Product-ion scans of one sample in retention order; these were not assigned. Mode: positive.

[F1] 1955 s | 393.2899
113.047 : 0.268, 114.103 : 0.254, 148.936 : 0.883, 149.938 : 0.877, 150.953 : 0.387
166.988 : 0.112, 168.087 : 0.127, 262.233 : 0.099, 263.155 : 0.160, 279.006 : 0.183
280.162 : 0.735, 281.133 : 1.000, 375.426 : 0.421, 376.350 : 0.167

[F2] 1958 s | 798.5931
184.046 : 0.358, 435.339 : 0.167, 592.874 : 0.227, 599.680 : 0.394, 613.701 : 0.542
711.631 : 0.202, 714.143 : 0.218, 716.970 : 0.159, 738.740 : 0.222, 739.623 : 0.473
754.316 : 0.322, 763.438 : 0.245, 780.539 : 1.000, 781.430 : 0.331

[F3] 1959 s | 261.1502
91.105 : 0.298, 93.069 : 0.442, 103.031 : 0.314, 121.101 : 0.601, 135.081 : 0.690
135.117 : 0.772, 145.123 : 0.375, 149.132 : 0.792, 163.148 : 0.708, 243.210 : 1.000

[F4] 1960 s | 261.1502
121.042 : 0.071, 135.086 : 0.242, 149.128 : 0.249, 161.007 : 0.055, 163.062 : 0.064
172.862 : 0.055, 191.136 : 0.078, 201.174 : 0.173, 217.274 : 0.052, 219.194 : 0.142
225.207 : 0.073, 233.268 : 0.135, 243.169 : 1.000, 244.136 : 0.100

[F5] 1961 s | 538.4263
104.107 : 0.972, 167.980 : 0.157, 184.073 : 0.133, 419.851 : 0.036, 478.866 : 0.070
495.283 : 0.041, 538.423 : 1.000

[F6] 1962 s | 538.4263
167.914 : 1.000, 281.131 : 0.111, 283.158 : 0.124, 413.436 : 0.078, 453.230 : 0.144
477.341 : 0.503, 478.335 : 0.287, 478.985 : 0.105, 479.836 : 0.086, 495.419 : 0.141
505.240 : 0.330, 520.682 : 0.829, 521.348 : 0.690, 522.301 : 0.104

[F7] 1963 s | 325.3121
85.050 : 0.067, 157.085 : 0.098, 170.979 : 0.079, 185.101 : 0.118, 199.158 : 0.139
213.158 : 0.174, 227.197 : 0.210, 241.217 : 0.212, 255.221 : 0.177, 265.115 : 0.132
269.256 : 0.219, 289.340 : 0.203, 307.276 : 1.000, 308.281 : 0.212

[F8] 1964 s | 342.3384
113.087 : 0.077, 181.228 : 0.072, 195.140 : 0.073, 225.125 : 0.059, 235.095 : 0.056
243.144 : 0.065, 256.249 : 0.065, 264.088 : 0.054, 270.163 : 0.055, 282.352 : 0.267
307.198 : 0.074, 312.932 : 0.141, 324.392 : 1.000, 326.133 : 0.063

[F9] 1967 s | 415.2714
171.005 : 0.078, 172.009 : 0.042, 189.016 : 0.131, 190.019 : 0.072, 301.141 : 0.391
302.145 : 0.849, 303.147 : 0.114, 415.272 : 1.000

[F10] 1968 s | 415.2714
301.162 : 0.430, 302.190 : 1.000, 303.180 : 0.254, 397.348 : 0.093

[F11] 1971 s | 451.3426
154.971 : 0.115, 177.085 : 0.060, 333.198 : 0.122, 337.356 : 0.063, 367.035 : 0.121
378.352 : 0.085, 391.233 : 0.284, 392.004 : 0.060, 393.289 : 0.091, 394.451 : 0.070
405.276 : 0.060, 415.463 : 0.096, 433.417 : 1.000, 434.390 : 0.224

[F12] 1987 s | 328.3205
72.036 : 0.056, 184.165 : 0.032, 230.196 : 0.031, 240.241 : 0.058, 251.034 : 0.126
252.002 : 0.050, 253.006 : 0.162, 254.234 : 0.036, 255.058 : 0.052, 267.000 : 0.043
268.101 : 0.113, 298.298 : 1.000, 310.295 : 0.409, 311.150 : 0.148

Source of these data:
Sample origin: Homo sapiens
Mass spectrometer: LTQ Orbitrap Velos
Preparation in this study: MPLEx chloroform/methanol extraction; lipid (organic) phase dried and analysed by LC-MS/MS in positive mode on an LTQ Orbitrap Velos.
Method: lipidomics, positive mode
Material: Calu-3 2B4 cells
Treatment: MERS-CoV expressing RFP infection
Time: 3 hours
Dataset: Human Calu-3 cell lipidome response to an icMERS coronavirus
